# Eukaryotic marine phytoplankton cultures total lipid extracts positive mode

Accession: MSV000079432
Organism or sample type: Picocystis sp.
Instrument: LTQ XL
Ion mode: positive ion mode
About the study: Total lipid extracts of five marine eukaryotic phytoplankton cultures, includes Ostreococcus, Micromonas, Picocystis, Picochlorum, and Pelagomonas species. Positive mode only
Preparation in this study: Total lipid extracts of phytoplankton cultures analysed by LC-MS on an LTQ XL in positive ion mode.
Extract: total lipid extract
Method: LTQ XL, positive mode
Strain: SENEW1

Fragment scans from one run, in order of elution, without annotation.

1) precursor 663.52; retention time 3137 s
>15% | 551.227,607.290,608.244
<15% | 495.208,552.265,594.621

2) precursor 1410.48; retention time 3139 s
>15% | 1100.760,1102.522,1133.744,1215.122,1234.797,1260.454,1294.316,1328.070,1348.426,1363.445,1374.634,1380.163,1393.488,1402.018

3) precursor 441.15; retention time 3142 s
>15% | 315.140,372.831,380.843,382.714
<15% | 170.957,258.707,316.192,322.884,328.096,373.874,383.931,395.393,422.225,423.136

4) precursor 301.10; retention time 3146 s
>15% | 170.968,188.983
<15% | 171.860,189.901

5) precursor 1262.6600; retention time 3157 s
>15% | 1090.405,1093.227,1100.314,1191.216,1194.369,1215.886,1218.686,1220.714,1226.882,1228.261,1230.394,1231.140,1236.579,1246.342

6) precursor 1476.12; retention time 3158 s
>15% | 1225.174,1332.360,1371.854,1375.556,1415.099,1418.411,1426.683,1428.637,1429.460,1438.067,1450.535,1454.424,1455.243,1456.031

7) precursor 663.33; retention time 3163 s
>15% | 551.197,607.275
<15% | 495.239,552.362,594.718,608.277,645.191

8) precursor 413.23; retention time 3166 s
>15% | 301.064,302.105
<15% | 170.972,189.045,344.747,352.913,354.858

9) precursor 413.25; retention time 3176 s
>15% | 301.086
<15% | 170.890,189.047,216.961,302.092,344.749,352.745

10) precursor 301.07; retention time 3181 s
>15% | 170.968,188.922
<15% | 153.050,171.887,189.966

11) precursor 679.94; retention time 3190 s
>15% | 662.781,663.384
<15% | 542.812,544.734,554.793,567.148,610.524,611.725,612.659,619.205,622.654,633.713,660.718,661.443

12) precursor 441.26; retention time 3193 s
>15% | 315.133,316.267,372.843,380.779,382.753,384.104
<15% | 170.934,189.064,258.807,304.908,324.854,371.964,394.923,423.237

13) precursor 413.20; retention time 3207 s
>15% | 301.078,302.223
<15% | 170.858,188.992,344.877,352.890,354.842,395.176

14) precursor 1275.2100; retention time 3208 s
>15% | 754.193,1165.570,1205.556,1251.081
<15% | 855.290,883.894,1135.518,1148.531,1207.490,1239.708,1244.546,1254.667,1256.508,1259.087

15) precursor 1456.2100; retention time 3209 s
>15% | 1397.921,1405.733,1420.616,1428.263
<15% | 754.460,1154.928,1224.691,1371.208,1381.222,1389.272,1422.687,1428.953,1437.000,1438.590

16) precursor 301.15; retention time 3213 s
>15% | 171.009,188.958
<15% | 172.037,190.013

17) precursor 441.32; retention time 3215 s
>15% | 315.070,372.799,380.798,382.914,384.091
<15% | 170.914,304.808,316.215,326.846,356.873,384.934,394.893,422.356,423.243

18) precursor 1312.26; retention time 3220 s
>15% | 775.692,1081.420,1174.640,1214.505,1219.631,1242.892,1250.539,1256.050,1275.464,1276.500,1278.239,1287.815,1292.663,1298.427

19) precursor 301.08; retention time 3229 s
>15% | 170.863,189.032
<15% | 171.896,189.910

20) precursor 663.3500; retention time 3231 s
>15% | 551.218,607.284
<15% | 495.271,526.771,552.255,594.815,608.341

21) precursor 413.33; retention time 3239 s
>15% | 301.074
<15% | 170.933,188.991,302.170,344.925,352.938,354.906

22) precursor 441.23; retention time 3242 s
>15% | 315.159,316.288,372.836,381.002,384.045
<15% | 304.909,326.770,354.938,371.870,382.698,395.197,418.244,422.081,423.308

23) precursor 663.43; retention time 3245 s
>15% | 551.218,607.255,608.273
<15% | 495.238,552.240,594.729

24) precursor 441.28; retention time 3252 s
>15% | 315.051,316.109,372.701,381.062,382.973,384.075
<15% | 170.932,304.951,326.769,380.137,384.812,394.808,423.103,424.109

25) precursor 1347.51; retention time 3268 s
>15% | 685.351,993.584,1249.510,1269.660,1282.747,1294.007,1303.149,1311.089,1312.324,1313.745,1318.109,1319.751,1327.726,1329.445

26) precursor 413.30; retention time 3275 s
>15% | 301.125,302.090
<15% | 171.017,188.896,344.885,352.834,354.906,395.192

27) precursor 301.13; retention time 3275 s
>15% | 170.966,171.940,188.989
<15% | 189.871

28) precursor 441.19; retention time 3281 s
>15% | 315.140,316.230,372.813,380.792,382.911,395.038,423.190
<15% | 304.813,326.880,354.705,382.174,383.972,422.278,424.228

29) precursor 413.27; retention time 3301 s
>15% | 301.091,302.196
<15% | 170.961,188.876,344.853,352.742,354.728

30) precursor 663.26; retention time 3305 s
>15% | 551.237,607.369
<15% | 495.286,606.735
